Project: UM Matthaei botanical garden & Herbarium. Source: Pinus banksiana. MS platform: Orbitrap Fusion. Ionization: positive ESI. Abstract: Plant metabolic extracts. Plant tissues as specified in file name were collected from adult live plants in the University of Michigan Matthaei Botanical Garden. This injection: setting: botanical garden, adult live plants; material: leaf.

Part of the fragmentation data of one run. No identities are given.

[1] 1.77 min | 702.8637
| Peak m/z | Rel. Int. (%) |
| :-: | :-: |
| 90.9772 | 9 |
| 158.9642 | 16 |
| 226.9515 | 100 |
| 294.9391 | 6 |
| 362.9263 | 19 |
| 430.9140 | 5 |

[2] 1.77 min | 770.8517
| Peak m/z | Rel. Int. (%) |
| :-: | :-: |
| 90.9771 | 7 |
| 158.9641 | 14 |
| 226.9514 | 100 |
| 294.9388 | 6 |
| 362.9263 | 25 |
| 430.9137 | 11 |

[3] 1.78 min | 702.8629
| Peak m/z | Rel. Int. (%) |
| :-: | :-: |
| 90.9775 | 7 |
| 158.9643 | 11 |
| 226.9514 | 100 |
| 294.9390 | 7 |
| 362.9259 | 27 |

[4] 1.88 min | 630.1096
| Peak m/z | Rel. Int. (%) |
| :-: | :-: |
| 199.9770 | 6 |
| 253.9869 | 13 |
| 263.9928 | 11 |
| 271.9976 | 5 |
| 306.0033 | 29 |
| 318.0030 | 12 |
| 340.0239 | 5 |
| 346.0361 | 10 |
| 348.0503 | 44 |
| 361.9919 | 15 |
| 364.0086 | 55 |
| 392.0404 | 6 |
| 394.0558 | 100 |
| 438.0456 | 52 |

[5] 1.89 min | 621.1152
| Peak m/z | Rel. Int. (%) |
| :-: | :-: |
| 297.0087 | 14 |
| 315.0195 | 4 |
| 323.0240 | 31 |
| 383.0459 | 32 |
| 429.0511 | 100 |

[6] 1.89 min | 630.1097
| Peak m/z | Rel. Int. (%) |
| :-: | :-: |
| 199.9771 | 7 |
| 253.9867 | 14 |
| 263.9938 | 8 |
| 271.9985 | 5 |
| 306.0035 | 26 |
| 318.0037 | 11 |
| 340.0250 | 5 |
| 346.0337 | 14 |
| 348.0505 | 49 |
| 361.9918 | 16 |
| 364.0084 | 60 |
| 392.0417 | 7 |
| 394.0561 | 100 |
| 438.0457 | 60 |

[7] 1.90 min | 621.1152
| Peak m/z | Rel. Int. (%) |
| :-: | :-: |
| 297.0073 | 12 |
| 323.0257 | 21 |
| 383.0459 | 25 |
| 429.0513 | 100 |

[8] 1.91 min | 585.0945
| Peak m/z | Rel. Int. (%) |
| :-: | :-: |
| 208.9933 | 5 |
| 242.9775 | 10 |
| 260.9873 | 10 |
| 278.9987 | 16 |
| 305.0134 | 6 |
| 329.0140 | 11 |
| 347.0240 | 19 |
| 357.0091 | 7 |
| 365.0347 | 15 |
| 375.0191 | 100 |
| 383.0442 | 6 |
| 393.0292 | 44 |
| 411.0389 | 40 |
| 429.0510 | 9 |

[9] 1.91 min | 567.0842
| Peak m/z | Rel. Int. (%) |
| :-: | :-: |
| 121.0288 | 15 |
| 218.9768 | 40 |
| 236.9875 | 18 |
| 254.9969 | 12 |
| 260.9876 | 13 |
| 278.9971 | 16 |
| 295.0088 | 15 |
| 313.0176 | 13 |
| 329.0140 | 9 |
| 331.0299 | 12 |
| 338.9977 | 58 |
| 357.0088 | 100 |
| 375.0193 | 97 |
| 393.0293 | 23 |

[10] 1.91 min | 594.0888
| Peak m/z | Rel. Int. (%) |
| :-: | :-: |
| 123.0439 | 12 |
| 127.0396 | 27 |
| 139.0388 | 35 |
| 151.0383 | 11 |
| 179.0340 | 17 |
| 199.9765 | 10 |
| 287.0557 | 16 |
| 287.9927 | 16 |
| 288.0569 | 12 |
| 306.0034 | 100 |
| 334.7101 | 13 |
| 334.7447 | 15 |
| 346.0008 | 15 |
| 420.0359 | 30 |

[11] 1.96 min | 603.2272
| Peak m/z | Rel. Int. (%) |
| :-: | :-: |
| 82.9366 | 4 |
| 297.0084 | 4 |
| 323.0253 | 13 |
| 324.3311 | 3 |
| 334.7152 | 5 |
| 334.7498 | 5 |
| 351.0755 | 26 |
| 383.0467 | 13 |
| 411.0965 | 14 |
| 423.0816 | 4 |
| 429.0506 | 31 |
| 441.1736 | 38 |
| 571.8113 | 3 |
| 603.2259 | 100 |

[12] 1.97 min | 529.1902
| Peak m/z | Rel. Int. (%) |
| :-: | :-: |
| 147.0441 | 12 |
| 185.0425 | 2 |
| 351.0765 | 2 |
| 367.0928 | 2 |
| 367.1368 | 38 |
| 529.1907 | 100 |

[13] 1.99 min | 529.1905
| Peak m/z | Rel. Int. (%) |
| :-: | :-: |
| 147.0444 | 12 |
| 334.7009 | 2 |
| 334.7349 | 3 |
| 367.0923 | 2 |
| 367.1369 | 38 |
| 411.0959 | 2 |
| 529.1908 | 100 |

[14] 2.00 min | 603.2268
| Peak m/z | Rel. Int. (%) |
| :-: | :-: |
| 82.9344 | 3 |
| 297.0092 | 4 |
| 309.0487 | 3 |
| 323.0257 | 14 |
| 334.7038 | 5 |
| 334.7392 | 6 |
| 334.7877 | 3 |
| 351.0757 | 48 |
| 383.0462 | 14 |
| 411.0966 | 30 |
| 429.0507 | 46 |
| 441.1731 | 34 |
| 548.0692 | 4 |
| 603.2261 | 100 |

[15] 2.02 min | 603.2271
| Peak m/z | Rel. Int. (%) |
| :-: | :-: |
| 219.0181 | 5 |
| 237.0291 | 4 |
| 299.0583 | 3 |
| 323.0240 | 9 |
| 334.6877 | 4 |
| 334.7231 | 6 |
| 351.0750 | 64 |
| 383.0462 | 7 |
| 411.0467 | 3 |
| 411.0965 | 31 |
| 429.0515 | 26 |
| 441.1732 | 36 |
| 507.0750 | 4 |
| 603.2260 | 100 |

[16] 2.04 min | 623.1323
| Peak m/z | Rel. Int. (%) |
| :-: | :-: |
| 139.0393 | 4 |
| 188.0705 | 34 |
| 205.0972 | 17 |
| 258.9516 | 4 |
| 343.0511 | 8 |
| 403.0712 | 6 |
| 431.0667 | 21 |
| 449.0775 | 100 |
| 464.3355 | 5 |
| 467.0887 | 25 |
| 623.1299 | 14 |

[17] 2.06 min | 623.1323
| Peak m/z | Rel. Int. (%) |
| :-: | :-: |
| 131.0170 | 6 |
| 188.0703 | 41 |
| 205.0971 | 25 |
| 229.8275 | 6 |
| 287.9255 | 6 |
| 343.0511 | 7 |
| 403.0680 | 8 |
| 431.0667 | 26 |
| 449.0786 | 100 |
| 462.4178 | 8 |
| 467.0888 | 23 |
| 623.1276 | 14 |

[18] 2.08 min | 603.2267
| Peak m/z | Rel. Int. (%) |
| :-: | :-: |
| 219.0177 | 13 |
| 237.0285 | 10 |
| 323.0238 | 4 |
| 351.0753 | 100 |
| 383.0463 | 7 |
| 411.0467 | 6 |
| 411.0966 | 65 |
| 429.0515 | 21 |
| 441.1741 | 34 |
| 603.2263 | 86 |

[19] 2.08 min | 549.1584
| Peak m/z | Rel. Int. (%) |
| :-: | :-: |
| 82.9232 | 5 |
| 85.0289 | 5 |
| 188.0706 | 26 |
| 205.0974 | 11 |
| 221.8568 | 4 |
| 305.1363 | 4 |
| 334.6827 | 8 |
| 334.7213 | 8 |
| 334.7749 | 4 |
| 351.1042 | 5 |
| 387.1031 | 36 |
| 387.1432 | 6 |
| 411.0921 | 5 |
| 549.1644 | 100 |

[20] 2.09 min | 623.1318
| Peak m/z | Rel. Int. (%) |
| :-: | :-: |
| 188.0710 | 7 |
| 343.0515 | 6 |
| 403.0721 | 6 |
| 431.0662 | 18 |
| 449.0780 | 100 |
| 467.0885 | 26 |
| 623.1315 | 10 |

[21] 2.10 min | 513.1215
| Peak m/z | Rel. Int. (%) |
| :-: | :-: |
| 431.0665 | 11 |
| 449.0778 | 100 |
| 467.0881 | 22 |

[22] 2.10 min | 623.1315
| Peak m/z | Rel. Int. (%) |
| :-: | :-: |
| 343.0517 | 6 |
| 403.0744 | 5 |
| 431.0680 | 17 |
| 449.0780 | 100 |
| 467.0891 | 27 |
| 623.1310 | 11 |

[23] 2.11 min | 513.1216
| Peak m/z | Rel. Int. (%) |
| :-: | :-: |
| 334.6943 | 6 |
| 343.0512 | 7 |
| 431.0665 | 16 |
| 449.0779 | 100 |
| 467.0882 | 23 |

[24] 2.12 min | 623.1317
| Peak m/z | Rel. Int. (%) |
| :-: | :-: |
| 334.6798 | 8 |
| 403.0716 | 4 |
| 431.0671 | 17 |
| 449.0776 | 100 |
| 467.0889 | 20 |
| 623.1321 | 8 |

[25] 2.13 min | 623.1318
| Peak m/z | Rel. Int. (%) |
| :-: | :-: |
| 334.6579 | 9 |
| 334.7233 | 5 |
| 343.0492 | 6 |
| 431.0671 | 13 |
| 449.0779 | 100 |
| 467.0898 | 20 |
| 623.1321 | 13 |

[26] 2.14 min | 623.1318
| Peak m/z | Rel. Int. (%) |
| :-: | :-: |
| 272.8138 | 5 |
| 334.6983 | 17 |
| 337.1444 | 5 |
| 343.0515 | 7 |
| 403.0701 | 7 |
| 431.0637 | 14 |
| 449.0774 | 100 |
| 467.0885 | 27 |
| 536.5102 | 5 |
| 566.0859 | 5 |
| 623.1270 | 10 |

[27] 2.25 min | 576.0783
| Peak m/z | Rel. Int. (%) |
| :-: | :-: |
| 183.9823 | 5 |
| 227.9718 | 15 |
| 251.9716 | 5 |
| 269.9824 | 29 |
| 285.9926 | 9 |
| 287.9929 | 100 |
| 292.0027 | 8 |
| 306.0037 | 5 |
| 310.0134 | 5 |
| 322.0151 | 8 |
| 334.6880 | 5 |
| 338.0094 | 6 |
| 340.0250 | 12 |
| 366.0036 | 5 |

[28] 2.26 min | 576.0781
| Peak m/z | Rel. Int. (%) |
| :-: | :-: |
| 55.9353 | 6 |
| 181.9668 | 5 |
| 183.9822 | 7 |
| 227.9715 | 17 |
| 269.9823 | 35 |
| 285.9925 | 10 |
| 287.9928 | 100 |
| 292.0044 | 7 |
| 304.0024 | 5 |
| 306.0040 | 8 |
| 322.0132 | 8 |
| 338.0086 | 7 |
| 340.0248 | 12 |
| 366.0057 | 6 |

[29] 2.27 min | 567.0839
| Peak m/z | Rel. Int. (%) |
| :-: | :-: |
| 121.0284 | 8 |
| 218.9768 | 40 |
| 236.9875 | 19 |
| 254.9984 | 8 |
| 278.9983 | 10 |
| 295.0082 | 14 |
| 313.0196 | 11 |
| 331.0308 | 11 |
| 334.7029 | 11 |
| 338.9980 | 49 |
| 357.0087 | 89 |
| 375.0193 | 100 |
| 393.0293 | 29 |
| 393.0715 | 12 |

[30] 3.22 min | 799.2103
| Peak m/z | Rel. Int. (%) |
| :-: | :-: |
| 233.9825 | 5 |
| 234.9891 | 8 |
| 251.9929 | 6 |
| 265.0166 | 5 |
| 275.9931 | 7 |
| 276.9994 | 17 |
| 334.6900 | 6 |
| 367.0474 | 68 |
| 378.0253 | 5 |
| 426.0596 | 12 |
| 427.0685 | 100 |

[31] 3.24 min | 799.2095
| Peak m/z | Rel. Int. (%) |
| :-: | :-: |
| 223.0064 | 4 |
| 233.9825 | 5 |
| 234.9897 | 10 |
| 251.9921 | 7 |
| 275.9932 | 9 |
| 276.9996 | 18 |
| 367.0472 | 67 |
| 378.0257 | 7 |
| 426.0606 | 10 |
| 427.0685 | 100 |

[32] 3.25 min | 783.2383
| Peak m/z | Rel. Int. (%) |
| :-: | :-: |
| 71.0851 | 4 |
| 86.9270 | 4 |
| 219.0182 | 11 |
| 237.0276 | 9 |
| 351.0750 | 100 |
| 411.0964 | 82 |
| 604.4308 | 5 |
| 627.8746 | 6 |
| 638.2004 | 5 |
| 725.5178 | 5 |

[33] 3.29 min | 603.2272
| Peak m/z | Rel. Int. (%) |
| :-: | :-: |
| 64.9074 | 3 |
| 75.1025 | 3 |
| 188.0711 | 17 |
| 205.0974 | 14 |
| 275.0789 | 3 |
| 334.6534 | 4 |
| 334.6903 | 11 |
| 334.7491 | 3 |
| 374.1648 | 3 |
| 441.1740 | 32 |
| 603.2258 | 100 |

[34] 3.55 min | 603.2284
| Peak m/z | Rel. Int. (%) |
| :-: | :-: |
| 82.9274 | 8 |
| 85.0292 | 6 |
| 114.0158 | 5 |
| 153.8870 | 5 |
| 163.8117 | 5 |
| 220.1461 | 6 |
| 334.6598 | 8 |
| 334.6944 | 16 |
| 392.4589 | 5 |
| 412.6759 | 6 |
| 441.1736 | 44 |
| 603.2256 | 100 |

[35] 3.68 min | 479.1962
| Peak m/z | Rel. Int. (%) |
| :-: | :-: |
| 131.0493 | 47 |
| 137.0597 | 34 |
| 147.0440 | 11 |
| 151.0755 | 8 |
| 161.0601 | 7 |
| 162.0683 | 7 |
| 163.0754 | 100 |
| 175.0755 | 21 |
| 193.0860 | 42 |
| 271.0972 | 7 |
| 297.1122 | 10 |
| 299.1278 | 12 |
| 317.0659 | 30 |
| 317.1372 | 17 |

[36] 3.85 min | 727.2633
| Peak m/z | Rel. Int. (%) |
| :-: | :-: |
| 213.0734 | 85 |
| 217.0973 | 6 |
| 375.1265 | 100 |
| 383.1002 | 12 |

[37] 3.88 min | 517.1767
| Peak m/z | Rel. Int. (%) |
| :-: | :-: |
| 182.9763 | 54 |
| 218.9768 | 22 |
| 236.9870 | 49 |
| 239.0396 | 39 |
| 248.9854 | 15 |
| 266.9977 | 100 |
| 269.0131 | 73 |
| 285.0084 | 39 |
| 299.0598 | 23 |
| 309.0049 | 15 |
| 334.7224 | 13 |
| 341.0711 | 90 |
| 355.1714 | 22 |
| 369.0304 | 19 |

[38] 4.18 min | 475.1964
| Peak m/z | Rel. Int. (%) |
| :-: | :-: |
| 85.0290 | 48 |
| 137.0598 | 57 |
| 151.0754 | 28 |
| 163.0754 | 39 |
| 189.0911 | 21 |
| 285.1123 | 17 |
| 297.1126 | 27 |
| 327.1232 | 27 |
| 329.1389 | 34 |
| 335.1278 | 19 |
| 353.1385 | 38 |
| 395.1492 | 29 |
| 421.1648 | 26 |
| 475.1900 | 100 |

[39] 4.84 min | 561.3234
| Peak m/z | Rel. Int. (%) |
| :-: | :-: |
| 347.0963 | 6 |
| 371.1385 | 2 |
| 389.1490 | 4 |
| 399.2721 | 47 |
| 561.3300 | 100 |

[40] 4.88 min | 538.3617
| Peak m/z | Rel. Int. (%) |
| :-: | :-: |
| 60.0452 | 6 |
| 322.2740 | 7 |
| 333.0603 | 21 |
| 334.0638 | 38 |
| 340.2847 | 100 |
| 358.2953 | 56 |
| 376.3058 | 10 |

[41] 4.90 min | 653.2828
| Peak m/z | Rel. Int. (%) |
| :-: | :-: |
| 277.0822 | 80 |
| 406.1754 | 6 |
| 414.1662 | 100 |
| 468.1767 | 45 |
| 498.1884 | 55 |
| 516.1942 | 4 |
| 605.2594 | 20 |
| 635.2703 | 66 |
| 653.2833 | 13 |

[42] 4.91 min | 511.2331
| Peak m/z | Rel. Int. (%) |
| :-: | :-: |
| 137.0598 | 96 |
| 151.0760 | 10 |
| 169.1223 | 8 |
| 175.1483 | 9 |
| 251.1065 | 6 |
| 253.0859 | 8 |
| 267.1021 | 9 |
| 279.1017 | 39 |
| 285.1122 | 100 |
| 299.1272 | 18 |
| 311.1276 | 41 |
| 347.0758 | 11 |
| 348.0793 | 16 |
| 349.0814 | 36 |

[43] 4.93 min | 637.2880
| Peak m/z | Rel. Int. (%) |
| :-: | :-: |
| 164.0707 | 43 |
| 181.0969 | 28 |
| 261.0870 | 36 |
| 287.1024 | 26 |
| 305.1132 | 100 |
| 331.0921 | 29 |
| 398.1689 | 37 |
| 426.2042 | 51 |
| 444.2132 | 26 |
| 452.1822 | 92 |
| 468.1778 | 41 |
| 470.1932 | 37 |
| 589.2651 | 83 |
| 607.2775 | 36 |

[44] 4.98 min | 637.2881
| Peak m/z | Rel. Int. (%) |
| :-: | :-: |
| 261.0871 | 75 |
| 305.1142 | 14 |
| 331.0926 | 94 |
| 398.1190 | 6 |
| 398.1711 | 100 |
| 426.2052 | 8 |
| 436.1873 | 6 |
| 452.1816 | 15 |
| 456.2114 | 6 |
| 468.1768 | 76 |
| 482.1923 | 40 |
| 589.2661 | 12 |
| 619.2772 | 34 |
| 637.2941 | 22 |

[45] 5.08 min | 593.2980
| Peak m/z | Rel. Int. (%) |
| :-: | :-: |
| 122.0610 | 5 |
| 138.0912 | 7 |
| 168.0659 | 10 |
| 168.1022 | 16 |
| 259.1443 | 59 |
| 261.1241 | 10 |
| 291.1347 | 11 |
| 315.1349 | 22 |
| 319.1289 | 4 |
| 335.1602 | 100 |
| 431.1669 | 7 |
| 454.2344 | 11 |
| 472.2444 | 64 |
| 593.2994 | 72 |

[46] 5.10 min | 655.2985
| Peak m/z | Rel. Int. (%) |
| :-: | :-: |
| 323.1221 | 4 |
| 331.0812 | 100 |
| 349.1261 | 5 |
| 398.1695 | 14 |
| 422.1693 | 5 |
| 429.1989 | 4 |
| 446.2290 | 9 |
| 450.1672 | 5 |
| 468.1772 | 22 |
| 492.2365 | 10 |
| 493.1350 | 37 |
| 518.2115 | 6 |
| 609.2925 | 5 |

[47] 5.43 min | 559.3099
| Peak m/z | Rel. Int. (%) |
| :-: | :-: |
| 107.9167 | 3 |
| 137.0595 | 4 |
| 232.8787 | 3 |
| 253.0889 | 4 |
| 294.9900 | 3 |
| 323.3406 | 4 |
| 334.7817 | 5 |
| 334.8171 | 8 |
| 334.8526 | 6 |
| 335.2561 | 10 |
| 397.2566 | 59 |
| 449.5386 | 3 |
| 527.2120 | 6 |
| 559.3083 | 100 |

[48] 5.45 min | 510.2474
| Peak m/z | Rel. Int. (%) |
| :-: | :-: |
| 137.0600 | 16 |
| 203.1795 | 5 |
| 231.1743 | 8 |
| 249.1847 | 14 |
| 277.1802 | 100 |
| 277.2110 | 5 |
| 295.1911 | 14 |
| 320.2193 | 4 |
| 334.8005 | 5 |
| 334.8355 | 5 |
| 351.2169 | 74 |
| 369.2275 | 37 |

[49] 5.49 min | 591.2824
| Peak m/z | Rel. Int. (%) |
| :-: | :-: |
| 121.9175 | 4 |
| 137.0595 | 6 |
| 159.0422 | 4 |
| 244.2879 | 4 |
| 275.1241 | 8 |
| 289.8486 | 4 |
| 315.1355 | 5 |
| 406.1765 | 40 |
| 436.1868 | 80 |
| 454.1962 | 16 |
| 543.2606 | 25 |
| 552.7719 | 4 |
| 570.7772 | 4 |
| 573.2702 | 100 |

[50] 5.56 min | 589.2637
| Peak m/z | Rel. Int. (%) |
| :-: | :-: |
| 63.0478 | 2 |
| 79.8999 | 3 |
| 82.9147 | 3 |
| 85.8654 | 3 |
| 137.0598 | 3 |
| 264.8198 | 3 |
| 313.1193 | 5 |
| 334.7899 | 6 |
| 334.8268 | 10 |
| 334.8648 | 5 |
| 443.2085 | 4 |
| 452.1821 | 13 |
| 515.1913 | 17 |
| 589.2615 | 100 |

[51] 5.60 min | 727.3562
| Peak m/z | Rel. Int. (%) |
| :-: | :-: |
| 93.9844 | 5 |
| 235.1085 | 10 |
| 276.0345 | 6 |
| 295.2205 | 5 |
| 305.1135 | 38 |
| 345.1081 | 8 |
| 378.1832 | 6 |
| 414.1675 | 33 |
| 483.4575 | 7 |
| 484.1714 | 100 |
| 558.2474 | 11 |
| 605.2579 | 15 |
| 635.2709 | 30 |
| 653.2827 | 15 |

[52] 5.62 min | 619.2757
| Peak m/z | Rel. Int. (%) |
| :-: | :-: |
| 141.1687 | 5 |
| 153.0690 | 6 |
| 177.1884 | 5 |
| 198.9943 | 6 |
| 382.2110 | 11 |
| 426.2023 | 45 |
| 452.1858 | 7 |
| 456.2125 | 62 |
| 457.2184 | 11 |
| 482.1945 | 10 |
| 514.4077 | 7 |
| 589.2657 | 9 |
| 619.2716 | 100 |

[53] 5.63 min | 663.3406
| Peak m/z | Rel. Int. (%) |
| :-: | :-: |
| 154.0865 | 14 |
| 313.1183 | 100 |
| 314.1261 | 7 |
| 315.1340 | 48 |
| 334.7685 | 5 |
| 468.2151 | 5 |
| 589.2650 | 10 |

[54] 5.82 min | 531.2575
| Peak m/z | Rel. Int. (%) |
| :-: | :-: |
| 96.9872 | 11 |
| 169.8962 | 12 |
| 177.0884 | 37 |
| 207.0990 | 14 |
| 531.2560 | 100 |

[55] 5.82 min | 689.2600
| Peak m/z | Rel. Int. (%) |
| :-: | :-: |
| 82.9210 | 5 |
| 123.0443 | 20 |
| 147.0442 | 11 |
| 151.0396 | 6 |
| 165.0549 | 24 |
| 193.0861 | 100 |
| 223.0968 | 8 |
| 247.1337 | 6 |
| 303.0862 | 44 |
| 327.1241 | 7 |
| 334.8228 | 5 |
| 334.8592 | 13 |
| 334.9125 | 5 |
| 345.1331 | 86 |

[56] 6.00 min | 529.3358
| Peak m/z | Rel. Int. (%) |
| :-: | :-: |
| 98.0932 | 5 |
| 105.9869 | 6 |
| 208.0893 | 5 |
| 216.8050 | 5 |
| 334.8282 | 12 |
| 334.8677 | 19 |
| 334.9211 | 9 |
| 529.3369 | 100 |

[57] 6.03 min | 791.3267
| Peak m/z | Rel. Int. (%) |
| :-: | :-: |
| 81.0641 | 5 |
| 175.0369 | 12 |
| 227.9707 | 5 |
| 231.0992 | 14 |
| 378.4650 | 6 |
| 724.1597 | 7 |
| 791.3266 | 100 |

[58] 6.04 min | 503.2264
| Peak m/z | Rel. Int. (%) |
| :-: | :-: |
| 66.0631 | 3 |
| 137.0596 | 8 |
| 219.0631 | 4 |
| 226.1983 | 4 |
| 231.0994 | 28 |
| 280.7481 | 3 |
| 299.0605 | 5 |
| 334.8324 | 3 |
| 334.8672 | 14 |
| 411.4972 | 4 |
| 471.1985 | 42 |
| 503.2224 | 100 |

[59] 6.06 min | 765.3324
| Peak m/z | Rel. Int. (%) |
| :-: | :-: |
| 133.9280 | 6 |
| 143.9819 | 5 |
| 281.1348 | 7 |
| 334.8449 | 14 |
| 334.8858 | 12 |
| 445.3166 | 6 |
| 548.9846 | 7 |
| 667.5087 | 7 |
| 765.3312 | 100 |

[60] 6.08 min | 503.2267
| Peak m/z | Rel. Int. (%) |
| :-: | :-: |
| 123.0458 | 3 |
| 137.0594 | 4 |
| 151.0750 | 6 |
| 219.0640 | 3 |
| 231.0991 | 31 |
| 299.0595 | 3 |
| 334.8678 | 10 |
| 334.9082 | 6 |
| 377.2564 | 3 |
| 440.2689 | 3 |
| 454.6624 | 3 |
| 471.1998 | 40 |
| 472.2242 | 3 |
| 503.2238 | 100 |

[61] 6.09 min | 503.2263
| Peak m/z | Rel. Int. (%) |
| :-: | :-: |
| 121.0282 | 2 |
| 137.0595 | 4 |
| 151.0745 | 4 |
| 219.0614 | 2 |
| 231.0994 | 38 |
| 264.7299 | 2 |
| 279.0816 | 4 |
| 299.0602 | 3 |
| 471.1998 | 47 |
| 503.2212 | 100 |

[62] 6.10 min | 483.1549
| Peak m/z | Rel. Int. (%) |
| :-: | :-: |
| 201.0075 | 10 |
| 219.0177 | 74 |
| 237.0283 | 100 |
| 319.2281 | 6 |
| 321.1670 | 11 |
| 334.8579 | 8 |
| 334.8955 | 10 |
| 363.0743 | 8 |
| 381.0876 | 7 |
| 389.1272 | 7 |
| 422.1231 | 8 |
| 437.1477 | 46 |
| 455.1604 | 21 |
| 483.1551 | 34 |

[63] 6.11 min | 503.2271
| Peak m/z | Rel. Int. (%) |
| :-: | :-: |
| 71.0262 | 6 |
| 137.0596 | 11 |
| 176.9625 | 7 |
| 231.0995 | 27 |
| 299.0602 | 10 |
| 309.1119 | 63 |
| 341.1387 | 100 |
| 351.1580 | 9 |
| 366.3024 | 8 |
| 471.1994 | 27 |

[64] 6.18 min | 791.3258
| Peak m/z | Rel. Int. (%) |
| :-: | :-: |
| 82.9170 | 6 |
| 175.0372 | 11 |
| 189.0542 | 7 |
| 334.8625 | 8 |
| 334.8961 | 12 |
| 334.9325 | 10 |
| 791.3239 | 100 |

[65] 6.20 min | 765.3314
| Peak m/z | Rel. Int. (%) |
| :-: | :-: |
| 73.9344 | 5 |
| 76.0746 | 5 |
| 82.9012 | 5 |
| 130.0042 | 5 |
| 323.1356 | 6 |
| 334.8715 | 14 |
| 334.9068 | 11 |
| 423.2739 | 6 |
| 440.1504 | 6 |
| 484.2562 | 6 |
| 603.2775 | 100 |
| 746.2079 | 7 |
| 763.7178 | 7 |
| 765.3279 | 82 |

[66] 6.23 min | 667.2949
| Peak m/z | Rel. Int. (%) |
| :-: | :-: |
| 109.0887 | 6 |
| 112.9217 | 5 |
| 131.9751 | 6 |
| 334.8482 | 14 |
| 334.8872 | 17 |
| 348.4163 | 7 |
| 421.0573 | 9 |
| 667.2922 | 100 |

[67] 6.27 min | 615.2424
| Peak m/z | Rel. Int. (%) |
| :-: | :-: |
| 65.9966 | 2 |
| 89.9443 | 2 |
| 126.9750 | 2 |
| 234.1675 | 2 |
| 334.8632 | 5 |
| 334.8984 | 4 |
| 453.1892 | 12 |
| 615.2410 | 100 |

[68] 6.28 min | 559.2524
| Peak m/z | Rel. Int. (%) |
| :-: | :-: |
| 51.9037 | 6 |
| 82.9132 | 8 |
| 83.0746 | 7 |
| 102.9978 | 7 |
| 233.0236 | 10 |
| 250.9667 | 8 |
| 334.8058 | 18 |
| 334.8459 | 18 |
| 549.7984 | 10 |
| 559.2504 | 100 |

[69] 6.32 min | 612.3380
| Peak m/z | Rel. Int. (%) |
| :-: | :-: |
| 59.9372 | 35 |
| 106.0637 | 44 |
| 113.9743 | 44 |
| 137.0598 | 78 |
| 163.0760 | 100 |
| 193.0861 | 53 |
| 195.0481 | 42 |
| 196.1714 | 46 |
| 256.9987 | 57 |
| 450.8415 | 47 |
| 608.5220 | 50 |

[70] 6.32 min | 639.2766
| Peak m/z | Rel. Int. (%) |
| :-: | :-: |
| 150.0312 | 2 |
| 189.0524 | 15 |
| 320.8480 | 2 |
| 334.8730 | 4 |
| 334.9058 | 4 |
| 386.1337 | 6 |
| 442.1971 | 2 |
| 639.2817 | 100 |

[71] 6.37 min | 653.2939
| Peak m/z | Rel. Int. (%) |
| :-: | :-: |
| 109.0288 | 4 |
| 127.0389 | 3 |
| 147.0442 | 11 |
| 175.0367 | 7 |
| 201.9080 | 1 |
| 231.0989 | 2 |
| 303.0179 | 2 |
| 303.0500 | 17 |
| 401.1599 | 2 |
| 414.1634 | 1 |
| 441.1877 | 4 |
| 455.2034 | 5 |
| 617.5985 | 1 |
| 653.2931 | 100 |

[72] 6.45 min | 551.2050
| Peak m/z | Rel. Int. (%) |
| :-: | :-: |
| 135.0808 | 23 |
| 161.0964 | 18 |
| 173.0962 | 28 |
| 191.1069 | 7 |
| 227.0605 | 6 |
| 227.0834 | 100 |
| 359.1408 | 6 |

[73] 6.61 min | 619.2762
| Peak m/z | Rel. Int. (%) |
| :-: | :-: |
| 261.0876 | 90 |
| 283.0179 | 16 |
| 313.0845 | 8 |
| 372.2476 | 7 |
| 393.1448 | 6 |
| 398.1707 | 36 |
| 434.1710 | 50 |
| 452.1814 | 100 |
| 482.1935 | 67 |
| 517.1998 | 7 |
| 547.6272 | 7 |
| 571.2536 | 19 |
| 589.2669 | 26 |
| 619.2830 | 79 |

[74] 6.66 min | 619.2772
| Peak m/z | Rel. Int. (%) |
| :-: | :-: |
| 261.0870 | 33 |
| 301.1175 | 10 |
| 313.0820 | 7 |
| 334.8974 | 7 |
| 398.1716 | 12 |
| 406.1757 | 6 |
| 434.1714 | 20 |
| 452.1821 | 100 |
| 482.1932 | 19 |
| 571.2534 | 5 |
| 589.2653 | 20 |
| 619.2791 | 21 |

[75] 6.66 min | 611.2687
| Peak m/z | Rel. Int. (%) |
| :-: | :-: |
| 51.0309 | 3 |
| 53.0418 | 3 |
| 64.9120 | 3 |
| 82.9092 | 6 |
| 147.0441 | 28 |
| 173.7915 | 3 |
| 303.0503 | 40 |
| 311.7142 | 4 |
| 334.8531 | 6 |
| 334.8894 | 14 |
| 355.0722 | 7 |
| 356.0708 | 4 |
| 374.0755 | 4 |
| 611.2681 | 100 |

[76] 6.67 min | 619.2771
| Peak m/z | Rel. Int. (%) |
| :-: | :-: |
| 220.9897 | 5 |
| 259.0738 | 6 |
| 261.0873 | 33 |
| 280.0363 | 5 |
| 301.1159 | 10 |
| 313.0823 | 13 |
| 398.1700 | 11 |
| 434.1709 | 26 |
| 452.1826 | 100 |
| 482.1924 | 23 |
| 571.2556 | 8 |
| 589.2687 | 23 |
| 619.2775 | 29 |

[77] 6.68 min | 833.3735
| Peak m/z | Rel. Int. (%) |
| :-: | :-: |
| 109.9761 | 4 |
| 129.9745 | 4 |
| 159.0419 | 5 |
| 231.0996 | 12 |
| 334.8532 | 7 |
| 334.8904 | 17 |
| 345.2942 | 4 |
| 463.2717 | 4 |
| 555.9000 | 4 |
| 569.4558 | 5 |
| 600.6655 | 5 |
| 621.0711 | 4 |
| 730.3434 | 5 |
| 833.3720 | 100 |

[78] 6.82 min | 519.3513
| Peak m/z | Rel. Int. (%) |
| :-: | :-: |
| 177.0885 | 100 |
| 193.1190 | 6 |
| 207.0990 | 71 |
| 223.1297 | 18 |
| 253.1408 | 43 |
| 283.1522 | 21 |
| 295.1870 | 8 |
| 299.0619 | 15 |
| 325.1990 | 15 |
| 329.1932 | 22 |
| 334.8867 | 9 |
| 334.9262 | 15 |
| 357.2029 | 5 |
| 371.2407 | 14 |

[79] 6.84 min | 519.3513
| Peak m/z | Rel. Int. (%) |
| :-: | :-: |
| 177.0884 | 100 |
| 193.1197 | 7 |
| 207.0992 | 96 |
| 223.1305 | 14 |
| 253.1410 | 47 |
| 283.1519 | 11 |
| 295.1891 | 7 |
| 299.0634 | 13 |
| 325.1980 | 15 |
| 329.1934 | 17 |
| 334.8704 | 7 |
| 334.9076 | 17 |
| 357.2031 | 8 |
| 371.2404 | 17 |

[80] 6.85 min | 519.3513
| Peak m/z | Rel. Int. (%) |
| :-: | :-: |
| 167.0547 | 4 |
| 177.0886 | 100 |
| 193.1203 | 9 |
| 207.0992 | 83 |
| 223.1304 | 17 |
| 253.1410 | 35 |
| 283.1527 | 16 |
| 295.1882 | 8 |
| 299.0631 | 14 |
| 325.1982 | 20 |
| 329.1923 | 16 |
| 334.8780 | 6 |
| 334.9185 | 13 |
| 371.2415 | 15 |

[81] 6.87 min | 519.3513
| Peak m/z | Rel. Int. (%) |
| :-: | :-: |
| 177.0885 | 100 |
| 207.0990 | 69 |
| 223.1296 | 21 |
| 253.1407 | 37 |
| 283.1522 | 21 |
| 295.1884 | 8 |
| 299.0617 | 7 |
| 325.1982 | 19 |
| 329.1933 | 14 |
| 371.2397 | 15 |

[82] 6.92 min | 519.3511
| Peak m/z | Rel. Int. (%) |
| :-: | :-: |
| 177.0883 | 100 |
| 193.1198 | 6 |
| 207.0990 | 81 |
| 223.1303 | 18 |
| 253.1409 | 39 |
| 283.1506 | 17 |
| 295.1877 | 7 |
| 299.0623 | 10 |
| 325.1982 | 21 |
| 329.1943 | 16 |
| 334.8632 | 5 |
| 334.8984 | 12 |
| 334.9392 | 5 |
| 371.2407 | 18 |

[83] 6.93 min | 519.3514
| Peak m/z | Rel. Int. (%) |
| :-: | :-: |
| 177.0884 | 100 |
| 193.1201 | 7 |
| 207.0991 | 78 |
| 223.1306 | 21 |
| 253.1407 | 39 |
| 283.1513 | 18 |
| 295.1892 | 8 |
| 299.0623 | 11 |
| 325.1992 | 16 |
| 329.1919 | 17 |
| 334.8712 | 6 |
| 334.9099 | 12 |
| 371.2401 | 14 |
| 455.1981 | 5 |

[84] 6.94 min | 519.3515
| Peak m/z | Rel. Int. (%) |
| :-: | :-: |
| 82.9194 | 4 |
| 177.0885 | 100 |
| 207.0991 | 98 |
| 223.1311 | 19 |
| 253.1405 | 50 |
| 283.1515 | 16 |
| 295.1890 | 9 |
| 299.0624 | 5 |
| 325.1985 | 15 |
| 329.1930 | 12 |
| 334.8885 | 13 |
| 334.9282 | 5 |
| 334.9484 | 4 |
| 371.2400 | 15 |

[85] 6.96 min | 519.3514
| Peak m/z | Rel. Int. (%) |
| :-: | :-: |
| 177.0885 | 100 |
| 193.1185 | 5 |
| 207.0988 | 80 |
| 223.1309 | 19 |
| 238.0018 | 4 |
| 253.1408 | 38 |
| 283.1517 | 17 |
| 299.0610 | 10 |
| 325.1971 | 18 |
| 329.1934 | 13 |
| 334.8822 | 12 |
| 334.9221 | 7 |
| 371.2391 | 20 |
| 444.2315 | 4 |

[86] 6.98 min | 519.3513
| Peak m/z | Rel. Int. (%) |
| :-: | :-: |
| 177.0883 | 100 |
| 193.1197 | 6 |
| 207.0991 | 86 |
| 223.1302 | 24 |
| 253.1407 | 46 |
| 283.1518 | 20 |
| 295.1871 | 7 |
| 299.0613 | 13 |
| 299.1823 | 5 |
| 325.1974 | 18 |
| 329.1933 | 20 |
| 334.8478 | 8 |
| 334.8864 | 16 |
| 371.2418 | 24 |

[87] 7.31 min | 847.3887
| Peak m/z | Rel. Int. (%) |
| :-: | :-: |
| 175.0367 | 3 |
| 189.0527 | 3 |
| 231.0998 | 18 |
| 309.1630 | 2 |
| 351.2873 | 2 |
| 371.1095 | 5 |
| 382.7478 | 3 |
| 383.3831 | 2 |
| 420.6920 | 3 |
| 441.1896 | 9 |
| 455.2075 | 11 |
| 623.2502 | 15 |
| 623.3350 | 3 |
| 847.3870 | 100 |

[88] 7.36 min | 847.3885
| Peak m/z | Rel. Int. (%) |
| :-: | :-: |
| 175.0367 | 3 |
| 189.0518 | 5 |
| 216.0929 | 2 |
| 225.1258 | 2 |
| 231.0991 | 22 |
| 371.1101 | 6 |
| 394.9858 | 2 |
| 441.1900 | 8 |
| 455.2067 | 5 |
| 577.4293 | 2 |
| 623.2481 | 12 |
| 639.8000 | 2 |
| 780.6561 | 2 |
| 847.3871 | 100 |

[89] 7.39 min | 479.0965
| Peak m/z | Rel. Int. (%) |
| :-: | :-: |
| 114.9577 | 1 |
| 217.0144 | 1 |
| 293.0460 | 2 |
| 303.0505 | 1 |
| 399.3085 | 16 |
| 402.0563 | 11 |
| 457.1250 | 1 |
| 479.0960 | 100 |

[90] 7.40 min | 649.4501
| Peak m/z | Rel. Int. (%) |
| :-: | :-: |
| 131.1068 | 5 |
| 177.0884 | 94 |
| 193.1196 | 34 |
| 207.0990 | 45 |
| 223.1302 | 100 |
| 253.1408 | 70 |
| 269.1716 | 8 |
| 283.1515 | 5 |
| 299.1832 | 9 |
| 369.2249 | 5 |

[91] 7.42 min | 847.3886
| Peak m/z | Rel. Int. (%) |
| :-: | :-: |
| 75.0923 | 2 |
| 175.0363 | 2 |
| 189.0522 | 2 |
| 231.0988 | 21 |
| 346.4188 | 2 |
| 371.1117 | 5 |
| 427.1725 | 3 |
| 441.1894 | 8 |
| 455.2054 | 6 |
| 465.5009 | 2 |
| 623.2471 | 10 |
| 735.6322 | 2 |
| 743.2970 | 2 |
| 847.3873 | 100 |
